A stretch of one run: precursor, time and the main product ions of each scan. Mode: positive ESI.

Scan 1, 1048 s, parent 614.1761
100.1134, 0.02 / 252.9809, 0.01 / 281.0140, 0.03 / 281.0447, 0.01
295.0340, 0.01 / 309.0871, 0.01 / 341.2968, 0.01 / 357.0651, 0.01
429.2295, 0.01 / 449.8840, 0.01 / 496.1544, 0.01 / 509.9348, 0.01
549.3339, 0.02 / 553.9981, 0.01 / 555.1702, 0.10 / 563.3400, 0.05
579.3715, 0.06 / 612.2228, 0.01 / 614.1802, 1.00

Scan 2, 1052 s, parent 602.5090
88.0764, 0.04 / 88.1132, 0.45 / 417.2559, 0.03 / 525.2141, 0.02
537.2545, 0.02 / 602.5164, 1.00

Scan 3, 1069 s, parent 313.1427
88.1130, 0.06 / 91.0555, 0.75 / 105.0292, 0.04 / 149.0229, 1.00
164.9202, 0.04 / 205.0867, 0.28 / 212.1339, 0.03 / 239.0676, 0.05
269.0337, 0.05 / 313.1445, 0.58

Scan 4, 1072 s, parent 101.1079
55.0567, 0.08 / 56.0608, 0.12 / 59.0641, 0.26 / 60.0478, 0.02
84.0901, 0.21 / 101.1106, 1.00

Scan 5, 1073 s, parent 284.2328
84.0822, 0.05 / 88.1136, 1.00 / 100.1104, 0.07 / 112.0460, 0.05
114.9605, 0.05 / 127.0911, 0.06 / 129.1010, 0.06 / 139.0849, 0.07
142.0855, 0.08 / 143.1548, 0.14 / 164.9172, 0.05 / 182.0938, 0.10
183.1008, 0.11 / 183.1108, 0.18 / 183.1516, 0.04 / 197.0886, 0.08
197.1278, 0.09 / 199.1826, 0.12 / 200.1043, 0.05 / 200.1379, 0.06
201.1549, 0.09 / 224.1069, 0.09 / 239.1425, 0.27 / 242.1513, 0.05
242.1919, 0.04 / 266.1805, 0.06 / 267.1418, 0.15 / 267.1624, 0.10

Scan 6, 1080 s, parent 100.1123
53.0418, 0.03 / 55.0579, 1.00 / 83.0880, 0.78 / 100.1145, 0.75

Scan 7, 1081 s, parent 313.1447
65.0444, 0.05 / 91.0554, 0.73 / 121.0276, 0.04 / 127.0854, 0.04
149.0234, 1.00 / 205.0844, 0.24 / 212.1408, 0.04 / 236.1376, 0.05
239.0712, 0.08 / 313.1456, 0.49

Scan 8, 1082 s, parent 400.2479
70.0709, 0.05 / 88.0782, 0.17 / 88.1144, 1.00 / 100.1121, 0.06
102.1275, 0.03 / 220.9220, 0.05 / 257.9614, 0.06 / 271.1516, 0.09
339.9706, 0.27 / 341.0853, 0.06 / 383.2843, 0.13 / 400.2537, 0.92

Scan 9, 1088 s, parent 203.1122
82.9989, 1.00 / 84.0017, 0.05 / 98.0990, 0.04 / 101.0094, 0.73
101.9530, 0.05 / 102.0935, 0.03 / 102.1306, 0.03 / 111.0040, 0.04
125.0242, 0.04 / 143.0200, 0.20 / 143.0354, 0.06 / 143.0555, 0.85
161.0640, 0.06 / 161.9725, 0.04 / 162.0314, 0.05 / 173.1105, 0.06
185.1261, 0.04 / 186.1093, 0.04 / 188.1339, 0.04 / 203.1125, 0.37

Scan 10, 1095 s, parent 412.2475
83.0865, 0.12 / 88.1133, 0.16 / 100.1138, 0.84 / 208.1633, 0.05
291.9585, 0.04 / 311.1674, 0.05 / 325.1854, 0.05 / 325.2871, 0.26
353.1771, 0.03 / 412.2459, 1.00

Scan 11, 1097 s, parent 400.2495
59.0623, 0.03 / 74.1020, 0.03 / 88.0761, 0.23 / 88.1136, 1.00
89.0632, 0.04 / 100.1170, 0.04 / 121.0637, 0.08 / 216.9578, 0.04
219.9250, 0.05 / 220.9169, 0.04 / 228.1478, 0.03 / 256.9736, 0.08
257.9602, 0.03 / 271.1561, 0.11 / 279.9299, 0.08 / 296.0414, 0.05
299.1628, 0.04 / 338.9758, 0.09 / 339.9679, 0.19 / 339.9831, 0.04
383.2806, 0.21 / 400.2548, 0.41

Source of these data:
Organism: Homo sapiens
Material: plasma
Method: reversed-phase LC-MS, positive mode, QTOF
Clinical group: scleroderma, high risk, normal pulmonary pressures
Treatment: peak exercise
Study: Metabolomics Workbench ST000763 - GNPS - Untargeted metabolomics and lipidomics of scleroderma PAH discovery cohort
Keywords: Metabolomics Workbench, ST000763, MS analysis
